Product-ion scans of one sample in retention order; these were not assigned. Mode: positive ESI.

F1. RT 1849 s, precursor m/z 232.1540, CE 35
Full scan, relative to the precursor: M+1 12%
| m/z | rel. int. |
|---|---|
| 84.9396 | 34 |
| 144.1128 | 2 |
| 173.0194 | 100 |

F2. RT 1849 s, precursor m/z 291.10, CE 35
| m/z | rel. int. |
|---|---|
| 124.0829 | 4 |
| 144.9391 | 52 |
| 161.9331 | 100 |
| 170.0029 | 1 |
| 187.9874 | 7 |
| 228.0732 | 1 |
| 245.2404 | 11 |
| 255.1439 | 14 |
| 273.1014 | 39 |
| 274.0854 | 8 |

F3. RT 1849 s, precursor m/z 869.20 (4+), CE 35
| m/z | rel. int. |
|---|---|
| 823.3644 | 90 |
| 1097.4268 | 29 |
| 1764.2443 | 14 |
| 1833.1965 | 62 |
| 1835.0668 | 17 |
| 1852.4220 | 30 |
| 1864.0975 | 12 |
| 1890.5314 | 38 |
| 1898.1354 | 22 |
| 1918.7740 | 24 |
| 1935.0043 | 47 |
| 1935.9016 | 13 |
| 1942.2738 | 25 |
| 1985.6555 | 100 |
| 1988.1300 | 41 |
| 1992.2172 | 19 |
| 1996.6266 | 19 |
| 1999.5065 | 23 |

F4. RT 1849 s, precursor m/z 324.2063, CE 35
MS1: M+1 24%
| m/z | rel. int. |
|---|---|
| 212.0291 | 3 |
| 268.2270 | 100 |
| 315.1100 | 1 |

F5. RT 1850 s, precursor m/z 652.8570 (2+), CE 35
| m/z | rel. int. |
|---|---|
| 407.3572 | 9 |
| 546.9362 | 7 |
| 550.3540 | 100 |
| 551.4494 | 10 |
| 569.0403 | 20 |
| 595.7449 | 9 |
| 600.5624 | 7 |
| 617.4905 | 28 |
| 618.1636 | 8 |
| 755.4814 | 95 |
| 756.6496 | 39 |
| 760.2715 | 13 |
| 761.9437 | 15 |
| 898.6323 | 17 |
| 899.6672 | 10 |
| 995.6828 | 22 |
| 1136.6602 | 25 |
| 1137.7682 | 14 |

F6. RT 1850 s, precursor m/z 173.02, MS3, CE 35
| m/z | rel. int. |
|---|---|
| 84.9110 | 100 |
| 154.6555 | 12 |

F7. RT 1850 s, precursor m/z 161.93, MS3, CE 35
| m/z | rel. int. |
|---|---|
| 115.9848 | 3 |
| 145.0069 | 100 |

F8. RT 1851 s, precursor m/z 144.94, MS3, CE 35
| m/z | rel. int. |
|---|---|
| 72.8725 | 100 |
| 98.7657 | 3 |
| 121.5207 | 1 |

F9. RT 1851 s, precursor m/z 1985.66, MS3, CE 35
| m/z | rel. int. |
|---|---|
| 1697.9016 | 7 |
| 1767.8948 | 9 |
| 1842.5022 | 17 |
| 1846.2715 | 6 |
| 1847.5640 | 14 |
| 1869.9795 | 5 |
| 1881.9580 | 9 |
| 1890.0781 | 12 |
| 1913.5713 | 12 |
| 1922.8425 | 83 |
| 1929.2908 | 4 |
| 1933.0339 | 3 |
| 1933.8459 | 100 |
| 1950.6345 | 6 |
| 1954.4639 | 53 |
| 1960.2717 | 8 |
| 1966.4392 | 8 |
| 1978.2944 | 5 |

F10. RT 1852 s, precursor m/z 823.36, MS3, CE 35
| m/z | rel. int. |
|---|---|
| 309.7996 | 5 |
| 341.3964 | 6 |
| 407.3643 | 35 |
| 539.4100 | 5 |
| 752.9982 | 23 |
| 762.7362 | 62 |
| 770.2521 | 81 |
| 774.9337 | 97 |
| 775.7097 | 9 |
| 778.0184 | 6 |
| 794.4901 | 23 |
| 799.2791 | 100 |

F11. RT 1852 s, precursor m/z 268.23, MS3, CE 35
| m/z | rel. int. |
|---|---|
| 184.0530 | 3 |
| 212.1181 | 100 |
| 252.1701 | 6 |

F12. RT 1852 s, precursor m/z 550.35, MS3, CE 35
| m/z | rel. int. |
|---|---|
| 248.1140 | 10 |
| 281.4733 | 7 |
| 340.1858 | 14 |
| 378.1879 | 7 |
| 382.2087 | 22 |
| 394.1617 | 45 |
| 437.3752 | 58 |
| 479.4993 | 38 |
| 490.0472 | 13 |
| 491.3126 | 7 |
| 505.4891 | 38 |
| 506.7195 | 8 |
| 508.3988 | 25 |
| 515.2049 | 17 |
| 522.5324 | 100 |
| 523.8548 | 7 |
| 532.7037 | 71 |
| 533.4570 | 78 |

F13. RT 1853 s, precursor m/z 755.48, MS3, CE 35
| m/z | rel. int. |
|---|---|
| 213.3249 | 6 |
| 244.8182 | 1 |
| 252.2039 | 1 |
| 310.2810 | 5 |
| 321.3161 | 2 |
| 367.1335 | 4 |
| 402.5140 | 3 |
| 407.3383 | 89 |
| 416.7963 | 1 |
| 446.4042 | 32 |
| 561.5360 | 55 |
| 562.2613 | 8 |
| 640.3667 | 18 |
| 658.3449 | 100 |
| 659.7429 | 2 |
| 737.5606 | 8 |
| 738.5740 | 8 |

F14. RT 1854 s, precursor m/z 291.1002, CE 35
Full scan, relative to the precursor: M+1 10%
| m/z | rel. int. |
|---|---|
| 144.9646 | 56 |
| 161.8923 | 100 |
| 188.0577 | 1 |
| 216.9550 | 1 |
| 228.0912 | 2 |
| 244.9767 | 3 |
| 255.1473 | 6 |
| 273.1560 | 21 |
| 274.0668 | 8 |

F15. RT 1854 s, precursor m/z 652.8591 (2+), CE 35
| m/z | rel. int. |
|---|---|
| 407.3080 | 16 |
| 498.9813 | 11 |
| 544.5771 | 10 |
| 546.7474 | 22 |
| 550.4014 | 74 |
| 551.6196 | 11 |
| 569.0875 | 26 |
| 595.6306 | 19 |
| 617.4227 | 20 |
| 618.1535 | 16 |
| 634.6754 | 14 |
| 755.3185 | 100 |
| 756.3232 | 41 |
| 898.6713 | 17 |
| 899.8204 | 10 |
| 995.5648 | 15 |
| 1136.7803 | 56 |
| 1137.7234 | 14 |

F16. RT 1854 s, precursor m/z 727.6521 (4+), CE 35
| m/z | rel. int. |
|---|---|
| 560.2952 | 9 |
| 592.5661 | 19 |
| 612.0506 | 12 |
| 636.1848 | 18 |
| 716.2102 | 22 |
| 815.7291 | 10 |
| 932.4462 | 8 |
| 1097.5115 | 16 |
| 1879.9591 | 11 |
| 1922.6970 | 14 |
| 1927.5310 | 12 |
| 1951.8044 | 31 |
| 1952.7294 | 95 |
| 1966.8116 | 10 |
| 1981.3846 | 38 |
| 1982.1549 | 70 |
| 1996.2286 | 100 |
| 1998.3439 | 10 |

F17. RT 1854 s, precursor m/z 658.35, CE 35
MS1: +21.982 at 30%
| m/z | rel. int. |
|---|---|
| 310.2379 | 13 |
| 335.3467 | 2 |
| 349.2401 | 2 |
| 407.3646 | 3 |
| 425.0095 | 2 |
| 446.2963 | 3 |
| 464.3163 | 4 |
| 504.3055 | 100 |
| 543.4388 | 1 |
| 561.3959 | 8 |
| 574.3563 | 1 |
| 593.1935 | 3 |
| 595.5587 | 2 |
| 613.8026 | 1 |
| 620.2762 | 2 |
| 636.1360 | 1 |
| 636.9340 | 4 |
| 644.4508 | 2 |

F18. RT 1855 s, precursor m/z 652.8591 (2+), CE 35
| m/z | rel. int. |
|---|---|
| 407.4523 | 17 |
| 498.4690 | 10 |
| 547.1266 | 12 |
| 550.3747 | 98 |
| 551.4332 | 25 |
| 569.1152 | 35 |
| 595.6816 | 23 |
| 617.5236 | 17 |
| 618.2393 | 16 |
| 735.0191 | 11 |
| 755.4562 | 100 |
| 756.4327 | 45 |
| 898.6492 | 19 |
| 899.5771 | 12 |
| 995.6714 | 14 |
| 996.6844 | 10 |
| 1136.6562 | 23 |
| 1137.7587 | 17 |

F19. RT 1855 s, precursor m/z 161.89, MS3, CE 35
| m/z | rel. int. |
|---|---|
| 115.8092 | 2 |
| 144.9270 | 100 |

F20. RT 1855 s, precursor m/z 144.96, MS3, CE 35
| m/z | rel. int. |
|---|---|
| 72.8942 | 100 |

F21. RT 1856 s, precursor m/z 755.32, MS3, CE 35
| m/z | rel. int. |
|---|---|
| 213.0840 | 13 |
| 310.1159 | 52 |
| 407.2363 | 73 |
| 446.7124 | 26 |
| 464.2056 | 52 |
| 542.9434 | 10 |
| 561.3492 | 91 |
| 571.7097 | 11 |
| 658.3138 | 100 |

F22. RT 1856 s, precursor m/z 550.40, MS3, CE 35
| m/z | rel. int. |
|---|---|
| 147.4623 | 28 |
| 198.2530 | 21 |
| 378.2203 | 19 |
| 382.3725 | 100 |
| 395.2266 | 22 |
| 436.4135 | 30 |
| 490.3770 | 56 |
| 505.5192 | 99 |
| 508.5250 | 27 |
| 532.3281 | 18 |
| 533.8185 | 56 |
| 534.7482 | 55 |

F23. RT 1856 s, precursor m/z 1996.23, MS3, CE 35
| m/z | rel. int. |
|---|---|
| 1752.6008 | 2 |
| 1774.2979 | 2 |
| 1890.7461 | 4 |
| 1917.6357 | 2 |
| 1928.8904 | 2 |
| 1932.1284 | 2 |
| 1933.5027 | 6 |
| 1945.5105 | 7 |
| 1947.8406 | 2 |
| 1953.1155 | 3 |
| 1954.5735 | 100 |
| 1958.3506 | 2 |
| 1960.2681 | 12 |
| 1967.7432 | 2 |
| 1971.1155 | 3 |
| 1976.6790 | 3 |
| 1991.3289 | 2 |
| 1993.7893 | 5 |

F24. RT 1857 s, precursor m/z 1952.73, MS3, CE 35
| m/z | rel. int. |
|---|---|
| 1610.8752 | 2 |
| 1787.5405 | 1 |
| 1824.6492 | 8 |
| 1836.9575 | 2 |
| 1844.7932 | 6 |
| 1884.2820 | 29 |
| 1889.7065 | 2 |
| 1891.4458 | 5 |
| 1898.9043 | 100 |
| 1901.8755 | 3 |
| 1908.5833 | 12 |
| 1911.2668 | 13 |
| 1914.1848 | 7 |
| 1921.6409 | 3 |
| 1926.4070 | 19 |
| 1930.4641 | 6 |
| 1942.9358 | 2 |
| 1950.3489 | 64 |

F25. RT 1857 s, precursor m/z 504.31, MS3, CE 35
| m/z | rel. int. |
|---|---|
| 194.7014 | 5 |
| 213.1290 | 14 |
| 216.8733 | 2 |
| 310.2242 | 100 |
| 389.2131 | 3 |
| 407.2836 | 27 |

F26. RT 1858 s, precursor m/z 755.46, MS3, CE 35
| m/z | rel. int. |
|---|---|
| 249.4894 | 15 |
| 349.1392 | 12 |
| 407.3331 | 81 |
| 418.5268 | 17 |
| 446.3381 | 27 |
| 464.2817 | 15 |
| 543.8826 | 8 |
| 561.3198 | 14 |
| 596.4916 | 15 |
| 658.4097 | 100 |
| 737.3725 | 27 |

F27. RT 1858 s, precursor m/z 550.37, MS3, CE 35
| m/z | rel. int. |
|---|---|
| 322.2218 | 5 |
| 323.4389 | 4 |
| 340.5485 | 11 |
| 382.3735 | 35 |
| 437.3060 | 86 |
| 463.4167 | 8 |
| 479.2524 | 30 |
| 480.3179 | 7 |
| 490.2750 | 42 |
| 491.2819 | 7 |
| 504.5447 | 23 |
| 505.5060 | 37 |
| 506.5128 | 10 |
| 508.7580 | 48 |
| 522.3000 | 45 |
| 523.4899 | 15 |
| 532.2744 | 14 |
| 533.4293 | 100 |

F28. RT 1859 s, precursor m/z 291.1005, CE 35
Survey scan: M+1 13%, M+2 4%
| m/z | rel. int. |
|---|---|
| 144.8980 | 49 |
| 161.9181 | 100 |
| 188.1718 | 2 |
| 228.0041 | 2 |
| 245.1465 | 1 |
| 255.1674 | 3 |
| 273.1128 | 7 |
| 274.1326 | 9 |

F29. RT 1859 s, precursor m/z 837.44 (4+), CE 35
| m/z | rel. int. |
|---|---|
| 791.3998 | 100 |
| 792.4605 | 3 |
| 1013.0678 | 3 |
| 1022.3314 | 17 |
| 1045.2939 | 3 |
| 1054.7444 | 41 |
| 1055.4648 | 6 |
| 1871.8092 | 3 |
| 1887.4471 | 4 |
| 1932.5023 | 3 |
| 1933.2297 | 6 |
| 1936.6165 | 6 |
| 1962.0848 | 11 |
| 1965.5145 | 5 |
| 1972.5455 | 15 |
| 1975.7740 | 3 |
| 1977.9631 | 4 |
| 1997.3669 | 9 |

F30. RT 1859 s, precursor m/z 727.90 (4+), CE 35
| m/z | rel. int. |
|---|---|
| 592.1414 | 24 |
| 624.4852 | 13 |
| 657.3179 | 19 |
| 695.1748 | 11 |
| 699.1782 | 14 |
| 848.8008 | 16 |
| 931.9593 | 43 |
| 1927.7552 | 52 |
| 1933.9377 | 96 |
| 1949.8668 | 65 |
| 1960.1976 | 44 |
| 1961.3444 | 23 |
| 1968.4689 | 81 |
| 1974.6202 | 23 |
| 1981.5424 | 16 |
| 1986.5510 | 54 |
| 1990.6785 | 100 |
| 1994.6669 | 32 |

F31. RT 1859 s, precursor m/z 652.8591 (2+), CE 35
| m/z | rel. int. |
|---|---|
| 407.2668 | 11 |
| 533.1758 | 13 |
| 546.8404 | 18 |
| 550.3726 | 95 |
| 551.4728 | 31 |
| 568.7932 | 12 |
| 569.4663 | 15 |
| 595.8879 | 15 |
| 617.6479 | 22 |
| 640.0185 | 9 |
| 738.4837 | 9 |
| 755.4450 | 100 |
| 756.3949 | 45 |
| 898.6255 | 30 |
| 899.5386 | 17 |
| 995.7153 | 21 |
| 1136.7246 | 46 |
| 1137.7332 | 18 |

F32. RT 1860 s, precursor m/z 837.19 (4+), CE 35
| m/z | rel. int. |
|---|---|
| 742.6972 | 3 |
| 791.2958 | 100 |
| 792.1314 | 3 |
| 815.8054 | 2 |
| 990.0394 | 5 |
| 994.0822 | 3 |
| 1012.8491 | 6 |
| 1021.9669 | 12 |
| 1022.6451 | 5 |
| 1045.7249 | 3 |
| 1054.6290 | 50 |
| 1922.8719 | 23 |
| 1956.8761 | 2 |
| 1967.9283 | 12 |
| 1990.8048 | 7 |
| 1992.1125 | 8 |
| 1997.1410 | 5 |
| 1999.5311 | 4 |

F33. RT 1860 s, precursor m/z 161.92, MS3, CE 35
| m/z | rel. int. |
|---|---|
| 144.9735 | 100 |

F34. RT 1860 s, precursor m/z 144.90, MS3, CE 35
| m/z | rel. int. |
|---|---|
| 72.9206 | 100 |

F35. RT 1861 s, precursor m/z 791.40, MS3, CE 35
| m/z | rel. int. |
|---|---|
| 310.1198 | 3 |
| 474.4128 | 2 |
| 575.4842 | 6 |
| 636.9149 | 3 |
| 665.6225 | 14 |
| 689.6597 | 14 |
| 694.6137 | 4 |
| 713.9159 | 12 |
| 718.6740 | 6 |
| 738.5120 | 17 |
| 739.6053 | 3 |
| 742.8141 | 100 |
| 755.7715 | 4 |
| 760.9937 | 3 |
| 762.9067 | 3 |
| 767.1159 | 43 |
| 767.9801 | 5 |
| 769.2974 | 4 |

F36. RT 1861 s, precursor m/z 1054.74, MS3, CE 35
| m/z | rel. int. |
|---|---|
| 863.3190 | 30 |
| 881.0967 | 7 |
| 893.0157 | 6 |
| 900.3395 | 7 |
| 913.3203 | 8 |
| 967.0376 | 8 |
| 978.0852 | 10 |
| 984.0773 | 42 |
| 984.7690 | 24 |
| 989.8641 | 71 |
| 990.5713 | 37 |
| 1010.6882 | 10 |
| 1016.4043 | 38 |
| 1017.1245 | 12 |
| 1022.4271 | 100 |
| 1023.1228 | 18 |
| 1040.9790 | 11 |
| 1043.4949 | 11 |

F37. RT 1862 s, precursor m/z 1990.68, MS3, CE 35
| m/z | rel. int. |
|---|---|
| 1780.2705 | 6 |
| 1789.8984 | 7 |
| 1848.1309 | 13 |
| 1849.6328 | 7 |
| 1855.9397 | 100 |
| 1858.5078 | 7 |
| 1877.6392 | 7 |
| 1898.5806 | 8 |
| 1916.3406 | 13 |
| 1919.5793 | 14 |
| 1942.2063 | 74 |
| 1948.5715 | 26 |
| 1960.1653 | 26 |
| 1963.2087 | 8 |
| 1970.0903 | 86 |
| 1971.0708 | 94 |
| 1973.8171 | 53 |
| 1974.6882 | 31 |

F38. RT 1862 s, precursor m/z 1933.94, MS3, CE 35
| m/z | rel. int. |
|---|---|
| 1615.0757 | 2 |
| 1632.2229 | 2 |
| 1723.3403 | 3 |
| 1771.3379 | 19 |
| 1834.6692 | 2 |
| 1839.1550 | 1 |
| 1851.4944 | 2 |
| 1871.0356 | 4 |
| 1875.4167 | 100 |
| 1877.3833 | 2 |
| 1886.0364 | 6 |
| 1894.8706 | 1 |
| 1897.8264 | 25 |
| 1902.2012 | 73 |
| 1903.8318 | 13 |
| 1908.7278 | 4 |
| 1921.5015 | 3 |
| 1922.2615 | 4 |

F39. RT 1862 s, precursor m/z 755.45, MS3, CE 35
| m/z | rel. int. |
|---|---|
| 213.0449 | 5 |
| 251.8734 | 2 |
| 310.2098 | 10 |
| 349.4523 | 5 |
| 407.3845 | 44 |
| 446.5972 | 22 |
| 464.5479 | 10 |
| 543.2930 | 22 |
| 561.4000 | 100 |
| 658.5103 | 70 |
| 659.6736 | 1 |
| 737.3598 | 24 |

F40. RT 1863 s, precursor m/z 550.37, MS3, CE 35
| m/z | rel. int. |
|---|---|
| 211.2463 | 6 |
| 216.1943 | 8 |
| 264.1555 | 7 |
| 382.3719 | 62 |
| 394.0498 | 57 |
| 395.1391 | 7 |
| 437.2759 | 58 |
| 462.0745 | 7 |
| 479.3883 | 37 |
| 491.7392 | 8 |
| 505.3980 | 38 |
| 506.6888 | 6 |
| 508.3730 | 36 |
| 516.5692 | 7 |
| 522.4087 | 61 |
| 532.3864 | 98 |
| 533.3962 | 100 |
| 534.4960 | 15 |

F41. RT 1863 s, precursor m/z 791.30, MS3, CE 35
| m/z | rel. int. |
|---|---|
| 311.2650 | 3 |
| 381.3104 | 2 |
| 446.0533 | 4 |
| 635.0628 | 3 |
| 665.5322 | 11 |
| 666.7999 | 7 |
| 689.5749 | 12 |
| 698.2344 | 9 |
| 706.9962 | 5 |
| 713.9510 | 14 |
| 728.9918 | 2 |
| 738.7736 | 14 |
| 742.7874 | 100 |
| 744.2014 | 6 |
| 763.4696 | 3 |
| 767.1601 | 76 |
| 769.1641 | 12 |
| 775.0007 | 1 |

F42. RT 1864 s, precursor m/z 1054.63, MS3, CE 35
| m/z | rel. int. |
|---|---|
| 477.0870 | 4 |
| 575.4608 | 7 |
| 604.8452 | 2 |
| 729.8177 | 6 |
| 786.5648 | 18 |
| 921.7520 | 23 |
| 925.2329 | 35 |
| 937.5873 | 27 |
| 945.6204 | 40 |
| 967.3290 | 27 |
| 978.6243 | 12 |
| 984.0214 | 78 |
| 989.8824 | 100 |
| 990.5562 | 21 |
| 1016.5406 | 71 |
| 1022.2462 | 38 |
| 1041.0032 | 44 |

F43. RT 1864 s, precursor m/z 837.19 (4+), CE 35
| m/z | rel. int. |
|---|---|
| 767.0561 | 5 |
| 784.3522 | 6 |
| 791.3132 | 100 |
| 792.6334 | 7 |
| 793.8404 | 5 |
| 815.5783 | 5 |
| 951.7095 | 4 |
| 989.7989 | 6 |
| 993.9738 | 4 |
| 1021.9426 | 8 |
| 1022.5837 | 12 |
| 1054.6704 | 53 |
| 1774.0061 | 8 |
| 1895.5178 | 26 |
| 1959.7928 | 22 |
| 1971.9017 | 7 |
| 1985.7535 | 7 |
| 1991.7914 | 7 |

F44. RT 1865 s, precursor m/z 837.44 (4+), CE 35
| m/z | rel. int. |
|---|---|
| 742.7532 | 3 |
| 791.4400 | 100 |
| 863.0670 | 2 |
| 989.7805 | 2 |
| 990.4563 | 2 |
| 1012.9214 | 3 |
| 1022.0623 | 12 |
| 1022.7361 | 9 |
| 1054.7258 | 57 |
| 1814.5599 | 3 |
| 1936.9965 | 8 |
| 1958.5564 | 5 |
| 1968.9163 | 4 |
| 1973.2616 | 3 |
| 1974.9020 | 12 |
| 1976.1638 | 5 |
| 1984.5912 | 2 |
| 1989.6771 | 2 |

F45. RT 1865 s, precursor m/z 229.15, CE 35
| m/z | rel. int. |
|---|---|
| 115.9171 | 100 |
| 128.9782 | 1 |
| 183.0602 | 3 |
| 211.2235 | 3 |

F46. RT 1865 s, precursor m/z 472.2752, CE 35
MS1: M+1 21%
| m/z | rel. int. |
|---|---|
| 201.1090 | 2 |
| 219.0306 | 1 |
| 225.9873 | 1 |
| 254.1165 | 12 |
| 300.1122 | 1 |
| 308.1313 | 3 |
| 325.2307 | 31 |
| 353.1844 | 100 |
| 361.8104 | 1 |
| 409.1464 | 1 |
| 423.8405 | 2 |
| 452.9100 | 3 |
| 454.3246 | 17 |
| 455.1844 | 1 |
| 461.4861 | 2 |
| 462.7653 | 3 |
| 463.5319 | 2 |
| 464.5069 | 1 |

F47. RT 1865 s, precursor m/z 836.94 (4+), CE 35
| m/z | rel. int. |
|---|---|
| 742.7030 | 5 |
| 784.6618 | 2 |
| 791.2050 | 100 |
| 792.4573 | 2 |
| 815.6270 | 4 |
| 957.5131 | 2 |
| 989.7319 | 8 |
| 1012.6796 | 5 |
| 1022.2407 | 27 |
| 1045.3197 | 3 |
| 1054.5359 | 59 |
| 1055.1423 | 3 |
| 1892.0604 | 2 |
| 1919.7673 | 8 |
| 1933.3488 | 2 |
| 1968.6207 | 3 |
| 1970.3339 | 18 |
| 1994.0671 | 6 |

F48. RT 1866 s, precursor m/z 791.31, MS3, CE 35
| m/z | rel. int. |
|---|---|
| 414.0533 | 1 |
| 643.9099 | 5 |
| 654.5507 | 3 |
| 661.5066 | 3 |
| 665.4482 | 8 |
| 668.2200 | 2 |
| 694.6313 | 4 |
| 709.4449 | 4 |
| 713.8056 | 5 |
| 738.3707 | 9 |
| 742.7562 | 100 |
| 744.0554 | 7 |
| 755.8489 | 7 |
| 762.6151 | 8 |
| 767.2513 | 51 |
| 770.0219 | 2 |

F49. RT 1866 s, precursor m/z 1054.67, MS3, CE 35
| m/z | rel. int. |
|---|---|
| 863.3615 | 14 |
| 900.0551 | 4 |
| 900.9999 | 4 |
| 950.2682 | 4 |
| 951.6139 | 8 |
| 957.4216 | 12 |
| 973.7222 | 3 |
| 976.3293 | 10 |
| 977.8286 | 11 |
| 978.5071 | 7 |
| 984.5525 | 25 |
| 989.8700 | 72 |
| 999.1503 | 5 |
| 1011.4209 | 5 |
| 1016.3684 | 10 |
| 1022.2906 | 100 |
| 1023.1018 | 6 |
| 1035.4089 | 3 |

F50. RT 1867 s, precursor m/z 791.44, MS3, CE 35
| m/z | rel. int. |
|---|---|
| 575.4438 | 5 |
| 661.7973 | 4 |
| 665.5733 | 14 |
| 714.0471 | 9 |
| 728.0261 | 6 |
| 731.3178 | 5 |
| 738.0610 | 9 |
| 742.2570 | 8 |
| 742.9257 | 100 |
| 743.9620 | 3 |
| 746.0622 | 2 |
| 750.0276 | 2 |
| 755.8721 | 8 |
| 762.6331 | 5 |
| 766.7225 | 27 |
| 767.3409 | 44 |
| 771.4106 | 2 |

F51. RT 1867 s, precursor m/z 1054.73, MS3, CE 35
| m/z | rel. int. |
|---|---|
| 825.4452 | 7 |
| 863.4988 | 36 |
| 880.5219 | 9 |
| 887.0798 | 11 |
| 907.4069 | 8 |
| 937.5161 | 29 |
| 946.4020 | 13 |
| 951.4354 | 16 |
| 965.5540 | 7 |
| 984.3389 | 22 |
| 989.7070 | 100 |
| 990.4427 | 56 |
| 999.1377 | 23 |
| 1006.8821 | 10 |
| 1008.4520 | 12 |
| 1016.9172 | 35 |
| 1022.2067 | 65 |
| 1022.8243 | 45 |

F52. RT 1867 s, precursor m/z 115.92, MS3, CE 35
| m/z | rel. int. |
|---|---|
| 69.9426 | 100 |

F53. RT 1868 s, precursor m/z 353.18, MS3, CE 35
| m/z | rel. int. |
|---|---|
| 169.1163 | 1 |
| 236.0927 | 3 |
| 254.1341 | 10 |
| 308.1715 | 4 |
| 325.2013 | 100 |

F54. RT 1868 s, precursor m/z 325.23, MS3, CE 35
| m/z | rel. int. |
|---|---|
| 154.8360 | 8 |
| 169.1486 | 27 |
| 181.1793 | 7 |
| 209.2159 | 19 |
| 210.7398 | 7 |
| 211.3518 | 4 |
| 226.0068 | 9 |
| 254.1242 | 100 |
| 279.0560 | 7 |
| 279.7382 | 5 |
| 308.2531 | 100 |

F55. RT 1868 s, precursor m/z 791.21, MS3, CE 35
| m/z | rel. int. |
|---|---|
| 310.4266 | 8 |
| 370.5458 | 3 |
| 575.5272 | 2 |
| 665.4918 | 74 |
| 689.8986 | 29 |
| 703.0107 | 6 |
| 711.9354 | 8 |
| 713.8171 | 29 |
| 738.2181 | 22 |
| 740.2020 | 3 |
| 741.7956 | 10 |
| 742.8295 | 100 |
| 743.7972 | 12 |
| 757.7344 | 20 |
| 762.3320 | 8 |
| 766.9659 | 48 |
| 769.1108 | 4 |
| 773.9340 | 6 |

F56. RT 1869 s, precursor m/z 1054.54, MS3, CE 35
| m/z | rel. int. |
|---|---|
| 596.6340 | 4 |
| 702.0845 | 8 |
| 765.2606 | 7 |
| 787.3837 | 7 |
| 856.8574 | 4 |
| 863.2443 | 28 |
| 881.4424 | 7 |
| 957.4756 | 15 |
| 969.7764 | 10 |
| 976.1188 | 6 |
| 983.9531 | 26 |
| 989.9548 | 100 |
| 1016.5256 | 37 |
| 1022.2705 | 29 |
| 1022.9539 | 8 |
| 1039.7163 | 5 |
| 1040.7026 | 17 |
| 1042.5786 | 5 |

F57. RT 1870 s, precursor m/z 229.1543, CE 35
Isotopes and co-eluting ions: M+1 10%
| m/z | rel. int. |
|---|---|
| 69.8808 | 5 |
| 86.0010 | 4 |
| 115.9001 | 100 |
| 210.9996 | 2 |

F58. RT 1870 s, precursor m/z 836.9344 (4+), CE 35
| m/z | rel. int. |
|---|---|
| 742.9279 | 4 |
| 786.9114 | 1 |
| 790.8110 | 3 |
| 791.4341 | 100 |
| 815.6840 | 3 |
| 951.7935 | 1 |
| 989.9509 | 4 |
| 1012.7564 | 2 |
| 1022.2441 | 13 |
| 1022.9495 | 7 |
| 1045.4207 | 5 |
| 1054.5205 | 31 |
| 1055.1534 | 17 |
| 1841.1024 | 3 |
| 1887.0421 | 2 |
| 1911.0709 | 2 |
| 1983.0824 | 1 |
| 1990.0685 | 16 |

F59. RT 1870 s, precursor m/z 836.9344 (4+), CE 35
| m/z | rel. int. |
|---|---|
| 742.6307 | 4 |
| 791.2746 | 100 |
| 792.2524 | 5 |
| 815.9120 | 3 |
| 863.0809 | 2 |
| 990.3254 | 7 |
| 1012.8616 | 3 |
| 1013.5136 | 2 |
| 1022.3161 | 20 |
| 1054.6987 | 51 |
| 1909.3524 | 2 |
| 1952.8441 | 5 |
| 1966.1451 | 17 |
| 1968.7102 | 5 |
| 1970.0242 | 2 |
| 1976.3939 | 12 |
| 1980.8365 | 7 |
| 1981.8878 | 7 |

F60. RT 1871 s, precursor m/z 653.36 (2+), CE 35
| m/z | rel. int. |
|---|---|
| 503.2040 | 28 |
| 547.1495 | 19 |
| 549.9843 | 38 |
| 550.7756 | 24 |
| 551.4712 | 58 |
| 595.8704 | 53 |
| 611.0666 | 23 |
| 713.5515 | 21 |
| 755.4727 | 100 |
| 756.5513 | 67 |
| 760.2288 | 37 |
| 861.0879 | 56 |
| 879.4893 | 15 |
| 898.3198 | 17 |
| 995.8502 | 29 |
| 996.5242 | 38 |
| 1136.7726 | 37 |
| 1137.7417 | 15 |

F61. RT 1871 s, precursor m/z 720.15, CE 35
| m/z | rel. int. |
|---|---|
| 455.4295 | 28 |
| 464.3483 | 26 |
| 503.8792 | 22 |
| 560.1537 | 37 |
| 580.1369 | 41 |
| 583.9625 | 49 |
| 592.1050 | 100 |
| 604.7191 | 45 |
| 618.4279 | 22 |
| 624.7728 | 63 |
| 625.4163 | 35 |
| 628.7247 | 52 |
| 657.5390 | 37 |
| 670.0314 | 35 |
| 675.8635 | 44 |
| 689.5930 | 80 |
| 691.6624 | 48 |
| 705.0727 | 25 |

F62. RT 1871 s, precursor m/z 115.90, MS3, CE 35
| m/z | rel. int. |
|---|---|
| 69.9684 | 100 |

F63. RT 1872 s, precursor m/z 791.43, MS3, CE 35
| m/z | rel. int. |
|---|---|
| 310.2624 | 6 |
| 665.5627 | 36 |
| 689.7306 | 16 |
| 690.3864 | 9 |
| 692.5849 | 5 |
| 698.4459 | 8 |
| 714.0284 | 16 |
| 718.7617 | 7 |
| 737.9047 | 25 |
| 738.5548 | 18 |
| 742.7936 | 92 |
| 743.4808 | 12 |
| 754.5920 | 4 |
| 762.6359 | 24 |
| 767.1101 | 100 |
| 768.1234 | 8 |
| 769.2849 | 7 |
| 780.6575 | 4 |

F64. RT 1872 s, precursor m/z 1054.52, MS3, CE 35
| m/z | rel. int. |
|---|---|
| 808.2476 | 5 |
| 862.9939 | 18 |
| 923.7916 | 10 |
| 932.6206 | 6 |
| 951.7567 | 10 |
| 958.1986 | 7 |
| 961.0981 | 4 |
| 969.8252 | 6 |
| 978.0851 | 10 |
| 982.2043 | 4 |
| 984.0359 | 31 |
| 984.7266 | 9 |
| 990.0315 | 100 |
| 990.9092 | 8 |
| 999.0297 | 12 |
| 1016.7622 | 13 |
| 1022.4022 | 61 |
| 1040.5613 | 7 |

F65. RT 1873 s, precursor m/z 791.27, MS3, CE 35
| m/z | rel. int. |
|---|---|
| 310.2296 | 3 |
| 565.9919 | 4 |
| 576.1951 | 6 |
| 594.9324 | 4 |
| 665.5063 | 25 |
| 689.6544 | 15 |
| 690.4515 | 3 |
| 692.9837 | 4 |
| 708.8350 | 5 |
| 714.1932 | 7 |
| 738.1882 | 26 |
| 742.8135 | 100 |
| 743.8539 | 3 |
| 744.5139 | 4 |
| 755.7023 | 8 |
| 762.8209 | 8 |
| 767.0839 | 66 |
| 771.7330 | 3 |

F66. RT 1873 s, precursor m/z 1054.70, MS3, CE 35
| m/z | rel. int. |
|---|---|
| 381.2924 | 2 |
| 510.9318 | 3 |
| 690.1736 | 4 |
| 710.7712 | 2 |
| 759.9164 | 3 |
| 863.0096 | 13 |
| 863.6586 | 6 |
| 876.3582 | 6 |
| 919.4519 | 8 |
| 957.9164 | 6 |
| 977.5942 | 4 |
| 989.9785 | 100 |
| 1017.0901 | 2 |
| 1022.6217 | 18 |

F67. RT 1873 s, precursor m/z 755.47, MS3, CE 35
| m/z | rel. int. |
|---|---|
| 213.2413 | 12 |
| 252.1599 | 3 |
| 310.0710 | 16 |
| 348.9888 | 5 |
| 407.2271 | 58 |
| 418.4644 | 2 |
| 446.4131 | 8 |
| 447.3374 | 11 |
| 464.3152 | 5 |
| 543.5245 | 5 |
| 561.4074 | 36 |
| 640.5514 | 1 |
| 658.4630 | 100 |
| 659.5298 | 6 |
| 726.5797 | 2 |
| 737.6846 | 11 |

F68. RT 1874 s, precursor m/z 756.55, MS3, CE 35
| m/z | rel. int. |
|---|---|
| 252.4416 | 11 |
| 310.3533 | 13 |
| 332.4771 | 2 |
| 348.9670 | 11 |
| 350.2182 | 3 |
| 407.2111 | 31 |
| 408.2719 | 22 |
| 446.4885 | 7 |
| 447.5270 | 30 |
| 464.9022 | 8 |
| 543.4368 | 3 |
| 561.3582 | 7 |
| 562.4986 | 32 |
| 658.8330 | 16 |
| 659.4717 | 100 |
| 738.4688 | 9 |

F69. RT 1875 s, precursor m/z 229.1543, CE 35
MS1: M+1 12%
| m/z | rel. int. |
|---|---|
| 69.9841 | 7 |
| 85.9252 | 4 |
| 116.0182 | 100 |
| 183.0612 | 4 |
| 211.0081 | 4 |

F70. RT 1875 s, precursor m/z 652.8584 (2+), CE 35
| m/z | rel. int. |
|---|---|
| 407.2767 | 27 |
| 498.4796 | 9 |
| 547.2935 | 15 |
| 550.4109 | 100 |
| 551.5613 | 12 |
| 569.0865 | 36 |
| 595.6032 | 20 |
| 617.4728 | 19 |
| 618.1110 | 20 |
| 734.9244 | 16 |
| 755.5264 | 80 |
| 756.5933 | 23 |
| 759.8322 | 12 |
| 769.2487 | 19 |
| 898.6968 | 18 |
| 1040.5288 | 10 |
| 1136.7490 | 27 |
| 1137.5593 | 23 |

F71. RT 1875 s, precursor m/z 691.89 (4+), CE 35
| m/z | rel. int. |
|---|---|
| 544.0455 | 37 |
| 608.9408 | 17 |
| 645.9776 | 20 |
| 663.2391 | 27 |
| 683.9077 | 32 |
| 715.5041 | 24 |
| 735.5735 | 21 |
| 767.5705 | 23 |
| 800.2202 | 23 |
| 815.6836 | 28 |
| 832.3527 | 23 |
| 864.2034 | 27 |
| 883.9646 | 77 |
| 1939.2263 | 31 |
| 1940.5144 | 100 |
| 1961.5997 | 16 |
| 1984.1974 | 44 |
| 1999.9559 | 45 |

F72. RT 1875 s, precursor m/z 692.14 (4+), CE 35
| m/z | rel. int. |
|---|---|
| 511.9547 | 24 |
| 544.3622 | 52 |
| 576.4914 | 46 |
| 608.8559 | 30 |
| 609.4602 | 27 |
| 663.1993 | 53 |
| 683.7823 | 26 |
| 684.3895 | 24 |
| 715.4042 | 29 |
| 735.6335 | 50 |
| 768.0800 | 25 |
| 800.0377 | 25 |
| 815.8430 | 26 |
| 832.3212 | 22 |
| 864.3919 | 44 |
| 883.8813 | 100 |
| 1025.3961 | 53 |
| 1992.5355 | 50 |

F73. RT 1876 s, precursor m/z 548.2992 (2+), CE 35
| m/z | rel. int. |
|---|---|
| 438.2487 | 94 |
| 439.3760 | 26 |
| 449.4189 | 14 |
| 456.9951 | 17 |
| 481.5397 | 22 |
| 490.9947 | 55 |
| 504.9904 | 22 |
| 539.0056 | 21 |
| 561.5813 | 14 |
| 654.9047 | 14 |
| 658.4412 | 100 |
| 659.5387 | 56 |
| 675.3498 | 24 |
| 738.5210 | 18 |
| 786.5591 | 29 |
| 795.9886 | 17 |
| 883.7480 | 38 |
| 911.5377 | 42 |

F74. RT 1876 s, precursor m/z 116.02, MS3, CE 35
| m/z | rel. int. |
|---|---|
| 69.8818 | 100 |

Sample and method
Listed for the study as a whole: food metagenome, blank sample
Acquired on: LTQ-FT (Thermo Fisher Scientific)
This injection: food: Pork sausage Vienna; organism: food metagenome
Study: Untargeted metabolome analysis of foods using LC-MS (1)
